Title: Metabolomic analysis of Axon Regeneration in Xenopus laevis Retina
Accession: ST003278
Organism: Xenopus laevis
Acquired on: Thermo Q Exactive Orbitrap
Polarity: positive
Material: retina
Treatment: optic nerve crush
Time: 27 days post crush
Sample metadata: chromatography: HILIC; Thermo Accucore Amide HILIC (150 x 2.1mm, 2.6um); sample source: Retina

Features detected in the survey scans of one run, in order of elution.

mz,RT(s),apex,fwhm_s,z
132.0030,124,2.1e6,4,-
285.3273,124,2.1e6,5,1
472.3620,124,2.1e6,4,1
348.3251,124,2.0e6,4,1
393.2083,124,2.0e6,4,1
631.2992,124,2.0e6,4,1
331.2081,124,2.0e6,4,-
321.1301,124,1.9e6,4,-
587.2731,124,1.9e6,5,1
520.3314,124,1.8e6,4,1
708.4873,124,1.8e6,4,1
371.0913,124,1.8e6,4,-
493.3121,124,1.8e6,4,1
270.3147,124,1.8e6,4,-
242.2836,124,1.7e6,4,-
409.1823,124,1.7e6,4,-
127.1229,124,1.7e6,4,-
365.1562,124,1.7e6,4,-
553.3122,124,1.7e6,4,1
675.3255,124,1.7e6,4,-
641.3643,124,1.7e6,4,-
258.2784,124,1.6e6,4,-
509.2863,124,1.6e6,4,-
268.2111,124,1.6e6,4,-
387.0861,124,1.5e6,4,-
312.3616,124,1.5e6,4,1
233.0780,124,1.5e6,5,-
527.2733,124,1.4e6,4,1
374.3406,124,1.4e6,4,-
330.3146,124,1.4e6,4,1
449.2861,124,1.4e6,4,-
453.2083,124,1.4e6,4,-
277.1042,124,1.4e6,4,-
97.0763,124,1.4e6,4,-
483.2470,124,1.3e6,4,-
437.2346,124,1.3e6,4,1
428.3360,124,1.3e6,4,-
115.1230,124,1.3e6,5,-
742.4483,124,1.3e6,4,1
462.2967,124,1.3e6,5,1
160.1328,124,1.3e6,4,-
121.9743,124,1.2e6,5,-
495.0891,124,1.2e6,4,1
516.3882,124,1.2e6,4,1
537.3382,124,1.2e6,4,1
543.2471,124,1.2e6,4,-
158.1536,124,1.2e6,4,-
91.0545,124,1.1e6,3,-
255.1560,124,1.1e6,4,-
685.3906,124,1.1e6,4,1
434.2657,124,1.1e6,4,-
71.0820,124,1.1e6,4,-
786.4747,124,1.1e6,4,1
400.3047,124,1.0e6,4,-
302.2835,124,1.0e6,4,-
752.5133,124,1.0e6,4,1
272.2939,124,1.0e6,4,-
340.3201,124,9.9e5,5,-
719.3515,124,9.9e5,5,-
228.2317,124,9.9e5,5,-
86.0954,124,9.9e5,4,-
129.1385,124,9.6e5,5,-
101.1076,124,9.1e5,5,-
280.2992,124,9.1e5,3,-
497.2345,124,9.0e5,4,-
280.1901,124,9.0e5,4,-
550.3492,124,8.8e5,4,-
581.3644,124,8.8e5,5,-
368.3511,124,8.7e5,5,-
155.1175,124,8.7e5,5,-
405.0521,124,8.6e5,4,-
172.1692,124,8.5e5,5,-
571.2993,124,8.0e5,5,-
254.2835,124,8.0e5,6,-
560.4143,124,8.0e5,4,-
511.0843,124,8.0e5,4,-
144.1380,124,7.8e5,4,-
186.1848,124,7.8e5,5,-
615.3254,124,7.8e5,4,-
116.1434,124,7.6e5,5,-
479.0941,124,7.5e5,4,-
326.2528,124,7.5e5,4,-
460.3102,124,7.5e5,4,-
322.1341,124,7.5e5,3,-
405.2600,124,7.4e5,4,-
499.2209,124,7.3e5,5,-
193.1808,124,7.3e5,6,-
174.1485,124,7.0e5,5,-
677.3218,124,7.0e5,4,-
465.2601,124,6.9e5,5,-
90.9770,124,6.7e5,4,-
148.0965,124,6.7e5,4,-
240.9664,124,6.7e5,5,-
625.3907,124,6.5e5,5,-
165.1383,124,6.5e5,5,-
481.2607,124,6.5e5,4,-
659.3512,124,6.5e5,4,-
155.1539,124,6.4e5,5,-
370.3668,124,6.4e5,6,-
703.3771,124,6.2e5,5,-
200.2004,124,6.1e5,5,-
340.3928,124,6.1e5,5,-
188.1640,124,6.0e5,6,-
172.9794,124,6.0e5,3,-
316.3202,124,6.0e5,4,-
729.4167,124,6.0e5,5,-
439.2209,124,5.8e5,5,-
376.3564,124,5.8e5,3,-
242.2472,124,5.7e5,6,-
150.1275,124,5.7e5,7,-
354.2838,124,5.7e5,5,-
75.0940,124,5.6e5,5,-
214.2160,124,5.6e5,6,-
763.3776,124,5.3e5,5,-
545.2440,124,5.3e5,4,-
796.5391,124,5.3e5,4,-
550.6266,124,5.2e5,5,-
99.0920,124,4.9e5,4,-
202.1796,124,4.9e5,5,-
460.2749,124,4.8e5,5,-
340.3565,124,4.8e5,6,-
85.0764,124,4.8e5,5,-
159.1125,124,4.7e5,6,-
594.3750,124,4.7e5,4,-
830.4998,124,4.6e5,5,-
608.3833,124,4.6e5,5,-
669.4161,124,4.6e5,5,-
389.2497,124,4.5e5,4,-
276.2680,124,4.3e5,8,-
342.2112,124,4.3e5,6,-
294.2785,124,4.2e5,5,-
604.4397,124,4.2e5,5,-
407.0487,124,4.2e5,7,-
526.4301,124,4.1e5,5,-
546.3983,124,4.1e5,5,-
482.4037,124,4.0e5,5,-
272.2576,124,4.0e5,4,-
91.0538,124,3.9e5,6,-
721.3485,124,3.8e5,4,-
414.3353,124,3.8e5,5,-
209.2007,124,3.6e5,9,-
585.2865,124,3.6e5,6,-
386.2372,124,3.5e5,6,-
183.1487,124,3.5e5,6,-
291.2155,124,3.4e5,5,-
129.1021,124,3.4e5,5,-
474.2901,124,3.3e5,5,-
556.4404,124,3.3e5,6,-
394.3224,124,3.2e5,5,-
512.4138,124,2.9e5,5,-
438.3777,124,2.7e5,5,-
308.2423,125,3.5e6,3,1
296.2424,125,3.2e6,3,-
444.3307,125,3.2e6,4,1
212.1487,125,3.1e6,4,-
182.1900,125,2.8e6,4,1
208.1175,125,2.8e6,3,-
215.1249,125,2.8e6,3,-
195.1223,125,2.6e6,3,-
285.2893,125,2.6e6,4,-
119.1179,125,2.3e6,3,-
271.2737,125,2.2e6,3,-
195.1488,125,2.1e6,3,-
336.2734,125,2.1e6,4,-
250.2007,125,2.0e6,3,-
506.3232,125,2.0e6,4,1
299.3051,125,1.9e6,3,-
114.1278,125,1.8e6,4,-
251.1847,125,1.8e6,3,-
338.2598,125,1.8e6,4,1
222.1695,125,1.7e6,4,-
146.9800,125,1.6e6,4,-
416.2841,125,1.5e6,4,1
173.0781,125,1.5e6,3,-
350.1659,125,1.4e6,3,-
239.1483,125,1.4e6,4,-
277.0770,125,1.3e6,4,-
564.3574,125,1.2e6,3,-
347.1298,125,1.2e6,3,-
82.0530,125,1.1e6,3,-
342.1009,125,1.1e6,6,-
230.2473,125,9.1e5,3,-
90.0917,125,9.1e5,3,-
122.0964,125,8.6e5,4,-
334.2861,125,8.1e5,3,-
425.2861,125,7.9e5,5,-
252.1435,125,7.9e5,4,-
141.1019,125,7.9e5,3,-
283.1743,125,7.3e5,5,-
183.1619,125,7.2e5,5,-
536.3636,125,7.1e5,4,-
301.0743,125,6.8e5,4,-
226.9509,125,6.1e5,5,-
286.3097,125,5.9e5,5,-
403.1923,125,5.9e5,6,-
97.0399,125,5.4e5,3,-
138.0911,125,5.2e5,5,-
210.1331,125,5.2e5,5,-
200.2368,125,5.2e5,3,-
361.1454,125,5.2e5,6,-
557.1781,125,4.9e5,6,-
138.0659,125,4.6e5,7,-
156.0418,125,4.5e5,6,-
597.1299,125,3.6e5,7,-
430.2632,125,3.1e5,6,-
468.3882,125,3.1e5,5,-
105.0424,134,1.6e6,5,-
444.3306,136,6.6e5,4,1
296.2423,136,4.9e5,4,-
195.1223,136,3.9e5,4,-
263.0882,137,2.8e6,3,1
125.1072,137,2.7e6,3,1
233.2006,137,2.7e6,3,1
344.2269,137,2.7e6,3,1
353.1443,137,2.5e6,3,1
69.0453,137,2.4e6,3,-
217.1041,137,2.2e6,3,-
95.0607,137,2.1e6,3,-
346.3094,137,2.1e6,3,1
300.2008,137,2.0e6,4,1
305.1561,137,1.9e6,3,1
532.3829,137,1.8e6,4,1
273.1665,137,1.8e6,3,-
228.2680,137,1.8e6,3,1
337.1454,137,1.8e6,4,1
118.1226,137,1.8e6,3,1
388.2529,137,1.8e6,4,1
132.1017,137,1.6e6,3,-
576.4090,137,1.6e6,4,1
610.3700,137,1.5e6,4,1
566.3438,137,1.5e6,4,1
141.1383,137,1.5e6,3,-
139.1227,137,1.5e6,3,1
620.4352,137,1.5e6,3,1
432.2791,137,1.5e6,4,1
261.1302,137,1.5e6,3,1
144.9818,137,1.4e6,3,-
81.0452,137,1.4e6,4,-
328.2320,137,1.3e6,3,1
118.0863,137,1.3e6,3,-
318.2783,137,1.3e6,3,1
277.1133,137,1.2e6,3,1
203.1750,137,1.2e6,3,1
522.3178,137,1.2e6,3,1
326.3772,137,1.2e6,3,1
342.3357,137,1.2e6,3,-
488.3568,137,1.2e6,4,1
116.1070,137,1.1e6,3,-
240.1799,137,1.1e6,4,1
100.1123,137,1.1e6,4,-
654.3960,137,1.1e6,4,1
296.2939,137,9.7e5,3,1
349.1822,137,9.7e5,3,1
87.0921,137,9.5e5,3,-
196.2055,137,9.5e5,4,1
130.1589,137,9.4e5,4,-
476.3052,137,9.3e5,4,1
123.0790,137,9.3e5,4,-
270.2785,137,9.0e5,3,-
365.1562,137,9.0e5,3,-
313.3203,137,8.9e5,3,1
664.4611,137,8.8e5,4,1
155.1441,137,8.7e5,3,-
111.0918,137,8.7e5,3,-
182.1899,137,8.6e5,4,1
698.4221,137,8.5e5,3,1
314.3044,137,8.5e5,3,1
368.4240,137,8.4e5,3,1
132.0030,137,8.4e5,3,-
153.1383,137,8.1e5,3,-
308.2422,137,7.9e5,4,1
313.1976,137,7.9e5,3,-
312.2887,137,7.8e5,3,-
393.2082,137,7.5e5,4,1
366.2911,137,7.4e5,3,1
597.3384,137,7.2e5,3,-
348.3250,137,7.0e5,3,1
331.2081,137,6.9e5,3,-
208.1174,137,6.8e5,4,-
212.1487,137,6.7e5,3,-
285.3273,137,6.5e5,3,1
478.2916,137,6.5e5,3,1
493.3121,137,6.5e5,3,1
371.0912,137,6.4e5,3,1
587.2731,137,6.4e5,3,-
372.2580,137,6.4e5,3,-
321.1300,137,6.4e5,3,-
708.4873,137,6.4e5,4,1
553.3121,137,6.4e5,3,1
242.2835,137,6.3e5,3,-
146.9800,137,6.3e5,3,-
409.1824,137,6.3e5,3,-
453.2084,137,6.1e5,3,-
631.2994,137,5.8e5,4,-
641.3642,137,5.8e5,3,-
336.2734,137,5.8e5,3,-
127.1229,137,5.8e5,3,-
472.3620,137,5.8e5,3,1
195.1488,137,5.8e5,3,-
299.3050,137,5.7e5,3,-
215.1249,137,5.7e5,3,-
520.3314,137,5.5e5,4,1
119.1179,137,5.5e5,3,-
285.2893,137,5.5e5,4,1
330.3145,137,5.5e5,3,-
121.9743,137,5.4e5,4,-
437.2344,137,5.3e5,4,-
675.3253,137,5.2e5,3,-
742.4481,137,5.1e5,4,1
302.2835,137,5.0e5,3,-
97.0763,137,4.9e5,3,-
338.2598,137,4.9e5,3,1
374.3406,137,4.9e5,3,1
277.1042,137,4.7e5,3,-
258.2784,137,4.6e5,3,1
272.2940,137,4.5e5,6,-
91.0545,137,4.4e5,3,-
543.2468,137,4.4e5,3,-
506.3232,137,4.4e5,3,1
271.2737,137,4.4e5,4,-
387.0860,137,4.3e5,3,-
495.0891,137,4.3e5,3,1
233.0780,137,4.3e5,3,-
114.1277,137,4.3e5,4,-
449.2861,137,4.3e5,3,-
527.2732,137,4.2e5,3,1
537.3383,137,4.2e5,3,-
121.0162,137,4.2e5,6,-
685.3906,137,4.1e5,6,1
312.3616,137,4.1e5,3,1
564.3574,137,4.0e5,3,1
268.2110,137,3.9e5,4,-
270.3147,137,3.9e5,3,-
368.3512,137,3.9e5,6,-
251.1847,137,3.9e5,3,-
94.0654,137,3.9e5,5,-
71.0820,137,3.8e5,3,-
786.4743,137,3.7e5,3,1
158.1536,137,3.6e5,3,-
239.1482,137,3.6e5,3,-
509.2865,137,3.6e5,3,-
129.1385,137,3.5e5,3,-
254.2835,137,3.4e5,6,-
172.1692,137,3.4e5,4,-
108.0809,137,3.3e5,7,-
719.3515,137,3.3e5,3,-
483.2472,137,3.2e5,3,-
752.5138,137,3.2e5,3,1
115.1230,137,3.1e5,5,-
416.2842,137,3.1e5,4,-
228.2317,137,3.0e5,3,-
516.3879,137,3.0e5,3,1
405.0522,137,3.0e5,4,-
222.1694,137,3.0e5,4,-
101.1076,137,3.0e5,4,-
350.1658,137,3.0e5,4,-
581.3645,137,3.0e5,3,1
90.9770,137,2.9e5,6,-
144.1380,137,2.9e5,3,-
497.2343,137,2.8e5,6,-
90.0917,137,2.8e5,4,-
571.2993,137,2.8e5,3,-
256.2990,141,3.0e6,4,-
279.0925,141,3.0e6,4,1
352.1813,141,2.4e6,4,1
86.0968,141,2.3e6,6,-
298.3095,141,2.2e6,4,1
113.1073,141,1.6e6,4,1
324.1501,141,1.2e6,4,1
300.3251,141,1.1e6,4,1
318.2912,141,8.6e5,4,1
337.1452,141,6.6e5,4,1
125.1072,141,6.1e5,4,-
282.3147,141,5.7e5,4,1
167.1538,141,5.2e5,4,-
217.1040,141,4.7e5,4,-
240.1798,141,4.2e5,4,-
139.1226,141,3.8e5,4,-
346.3092,141,3.7e5,4,1
118.0862,141,3.1e5,4,-
273.1664,141,3.1e5,4,-
228.2679,141,3.1e5,4,1
261.1300,141,2.8e5,4,-
87.0920,141,2.8e5,4,-
74.0970,144,2.8e6,14,-
612.3667,146,6.7e5,5,-
621.4385,146,6.6e5,9,1
462.2966,146,4.4e5,8,-
250.2006,146,4.0e5,7,-
477.3085,146,3.9e5,9,-
155.1175,146,3.8e5,4,-
347.1297,146,3.5e5,7,-
277.0768,146,3.1e5,8,-
479.2949,146,2.8e5,5,-
240.1799,147,1.3e6,8,1
296.2423,147,7.2e5,8,1
516.3880,147,5.9e5,8,1
115.1230,147,5.5e5,9,-
208.1174,147,4.6e5,8,-
656.3921,147,4.2e5,9,-
